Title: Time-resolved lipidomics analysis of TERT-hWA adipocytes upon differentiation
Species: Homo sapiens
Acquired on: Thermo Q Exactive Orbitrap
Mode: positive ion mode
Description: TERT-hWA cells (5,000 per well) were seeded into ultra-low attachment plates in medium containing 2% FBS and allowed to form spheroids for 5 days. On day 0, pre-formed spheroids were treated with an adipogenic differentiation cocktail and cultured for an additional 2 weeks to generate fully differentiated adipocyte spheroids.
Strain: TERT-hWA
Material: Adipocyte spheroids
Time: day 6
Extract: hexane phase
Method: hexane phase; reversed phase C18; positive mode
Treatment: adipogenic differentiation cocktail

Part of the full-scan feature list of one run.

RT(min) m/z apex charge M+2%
12.93 322.2227 5.3e4 - -
12.93 288.2171 5.1e4 - -
12.93 406.3294 5.0e4 - -
12.93 362.7592 4.7e4 - -
12.93 295.2120 4.5e4 - -
12.93 399.1783 4.1e4 - -
12.93 377.3266 4.0e4 - -
12.97 647.4104 2.4e5 - -
12.97 604.5646 2.0e5 - -
12.97 648.4125 1.6e5 - -
12.97 470.8125 9.7e4 - -
12.97 1099.9017 9.7e4 1 -
12.97 371.1015 7.6e4 - -
12.97 460.3058 6.9e4 - -
12.97 356.3889 6.1e4 - -
12.97 495.8344 6.1e4 - -
12.97 296.2435 6.0e4 - -
12.97 276.2172 6.0e4 - -
12.97 285.2983 5.6e4 - -
12.97 777.8126 5.3e4 - -
12.97 368.8718 4.5e4 - -
12.97 421.8886 4.4e4 - -
12.97 371.8848 4.4e4 - -
13.02 786.2532 1.1e5 - -
13.02 943.7362 8.0e4 1 -
13.02 268.1756 6.2e4 - -
13.02 265.1801 4.5e4 - -
13.02 274.1646 3.5e4 - -
13.02 334.2225 3.1e4 - -
13.06 623.5027 1.3e5 - -
13.06 402.8249 6.8e4 - -
13.06 454.2934 5.5e4 - -
13.06 399.3084 4.6e4 - -
13.06 261.1311 4.4e4 - -
13.06 291.8714 3.8e4 - -
13.11 276.8787 6.1e4 - -
13.11 530.5157 5.8e4 - -
13.11 328.3213 5.1e4 - -
13.11 330.3005 4.0e4 - -
13.15 599.4646 2.1e5 - -
13.15 594.5098 1.5e5 - -
13.15 600.4677 1.5e5 1 -
13.15 622.5418 7.7e4 - -
13.15 615.4371 7.4e4 - -
13.20 717.4503 1.9e5 1 -
13.20 739.4327 1.1e5 - -
13.20 755.4076 9.1e4 - -
13.20 442.3028 5.2e4 - -
13.20 456.2304 4.3e4 - -
13.20 258.1703 3.7e4 - -
13.20 257.0997 3.7e4 - -
13.20 422.2903 3.6e4 - -
13.24 738.5465 1.6e5 1 -
13.24 743.5013 1.5e5 1 -
13.24 766.5782 1.4e5 - -
13.24 759.4756 1.1e5 - -
13.24 776.5330 7.3e4 - -
13.29 659.5007 1.2e5 - -
13.29 596.6094 1.1e5 - -
13.29 767.6201 5.8e4 - -
13.29 702.5368 3.9e4 - -
13.29 334.8372 3.9e4 - -
13.33 652.6724 1.5e5 1 -
13.33 639.6591 6.3e4 - -
13.33 326.3419 3.7e4 - -
13.38 667.5276 1.3e5 - -
13.38 662.5727 8.0e4 - -
13.38 394.3014 5.1e4 - -
13.38 304.3001 4.1e4 - -
13.38 339.2889 3.6e4 - -
13.38 375.2146 3.5e4 - -
13.42 818.1892 1.8e5 - -
13.42 819.1901 1.6e5 1 39
13.42 633.4858 1.2e5 1 -
13.42 391.1075 4.3e4 - -
13.47 783.5334 6.8e4 - -
13.47 778.5771 6.3e4 1 -
13.51 583.4496 1.0e5 - -
13.51 332.9993 3.5e4 - -
13.51 294.1915 3.4e4 - -
13.56 591.4966 2.3e5 1 -
13.56 586.5411 7.6e4 - -
13.60 685.5386 8.9e4 - -
13.65 726.2871 1.6e5 1 51
13.65 372.1363 1.3e5 - -
13.65 429.8439 3.3e4 - -
13.69 469.3297 9.5e4 - -
13.69 575.3165 7.3e4 - -
13.69 406.3298 3.3e4 - -
13.69 286.2016 3.2e4 - -
13.69 263.0818 3.1e4 - -
13.74 342.3004 3.3e4 - -
13.78 668.5964 8.0e4 - -
13.78 646.6149 6.9e4 - -
13.78 271.2271 3.0e4 - -
13.83 792.6718 2.2e5 1 -
13.83 680.5831 1.1e5 1 -
13.83 820.7033 5.1e4 - -
13.83 311.1470 4.0e4 - -
13.83 283.1754 3.7e4 - -
13.83 504.8609 3.3e4 - -
13.87 797.6274 2.4e5 1 21
13.87 813.6008 7.0e4 1 -
13.87 781.5173 5.8e4 - -
13.87 267.1206 4.3e4 - -
13.87 283.1508 3.8e4 - -
13.92 538.3814 2.3e5 1 -
13.92 804.5934 1.2e5 1 -
13.92 787.5855 1.0e5 1 -
13.92 776.5623 5.8e4 - -
13.96 675.4969 1.6e5 - -
13.96 682.5994 1.2e5 - -
13.96 455.3139 4.6e4 - -
13.96 482.2881 3.7e4 - -
13.96 436.8579 3.5e4 - -
14.01 831.6674 4.6e4 - -
14.05 352.2334 4.3e4 - -
14.05 265.1424 3.7e4 - -
14.05 400.2334 3.4e4 - -
14.10 351.0996 2.2e5 1 -
14.10 745.5965 1.3e5 1 -
14.10 783.5321 1.1e5 - -
14.14 740.6415 1.6e5 1 -
14.14 271.0331 8.2e4 - -
14.14 799.5071 8.1e4 - -
14.14 318.1186 4.0e4 - -
14.19 772.5564 1.3e5 - -
14.19 560.4235 6.0e4 - -
14.19 438.3492 5.8e4 - -
14.19 393.2876 5.7e4 - -
14.19 366.2641 5.7e4 - -
14.19 400.9030 4.4e4 - -
14.19 497.8312 4.1e4 - -
14.19 316.2121 4.0e4 - -
14.19 541.4508 3.6e4 - -
14.23 464.3743 1.9e5 - -
14.23 648.3891 7.2e4 - -
14.23 777.5103 6.7e4 - -
14.23 334.3317 6.4e4 - -
14.23 766.5809 5.4e4 - -
14.23 674.7757 5.2e4 - -
14.23 252.2172 5.2e4 - -
14.23 399.1785 5.1e4 - -
14.23 300.2170 4.9e4 - -
14.23 308.2072 4.9e4 - -
14.23 497.2592 4.7e4 - -
14.23 460.3064 4.6e4 - -
14.23 964.7858 4.5e4 - -
14.23 808.7023 4.2e4 - -
14.23 563.3712 3.9e4 - -
14.23 286.2015 3.8e4 - -
14.23 371.8849 3.6e4 - -
14.23 575.4914 3.4e4 - -
14.23 258.1703 3.4e4 - -
14.28 317.1153 2.0e5 - -
14.28 544.4735 1.9e5 1 -
14.28 710.5182 5.8e4 - -
14.28 439.8724 4.9e4 - -
14.28 513.3721 4.8e4 - -
14.28 338.2691 4.1e4 - -
14.28 476.9056 4.0e4 - -
14.28 420.9688 4.0e4 - -
14.28 317.3052 3.6e4 - -
14.28 293.2099 3.6e4 - -
14.32 565.4039 9.5e4 - -
14.32 572.5046 8.9e4 - -
14.32 320.3162 7.2e4 - -
14.32 409.2722 5.6e4 - -
14.32 974.8125 5.2e4 - -
14.32 288.1807 4.8e4 - -
14.32 557.4462 4.8e4 - -
14.32 330.3005 3.8e4 - -
14.32 740.7654 3.5e4 - -
14.37 303.2897 4.3e4 - -
14.41 896.6201 1.9e5 1 -
14.41 784.6450 9.0e4 - -
14.41 597.4651 8.3e4 - -
14.46 851.5611 1.2e5 1 -
14.46 889.5175 1.2e5 - -
14.50 332.8402 4.3e4 - -
14.50 284.1860 3.8e4 - -
14.55 792.5929 1.7e5 1 -
14.55 798.6280 7.2e4 - -
14.55 751.5637 4.8e4 - -
14.59 825.6590 4.1e4 - -
14.64 836.7344 2.2e5 1 -
14.64 857.6630 6.6e4 - -
14.64 864.7640 4.8e4 - -
14.64 289.1414 3.5e4 - -
14.64 385.1541 3.4e4 - -
14.68 332.2798 9.7e4 - -
14.68 468.8906 3.7e4 - -
14.68 555.4667 3.2e4 - -
14.73 799.6428 5.6e4 1 -
14.73 794.6880 5.1e4 - -
14.73 422.2905 3.9e4 - -
14.73 265.1801 3.6e4 - -
14.73 259.2056 3.6e4 - -
14.77 708.6145 1.7e5 1 -
14.77 713.5699 1.4e5 1 -
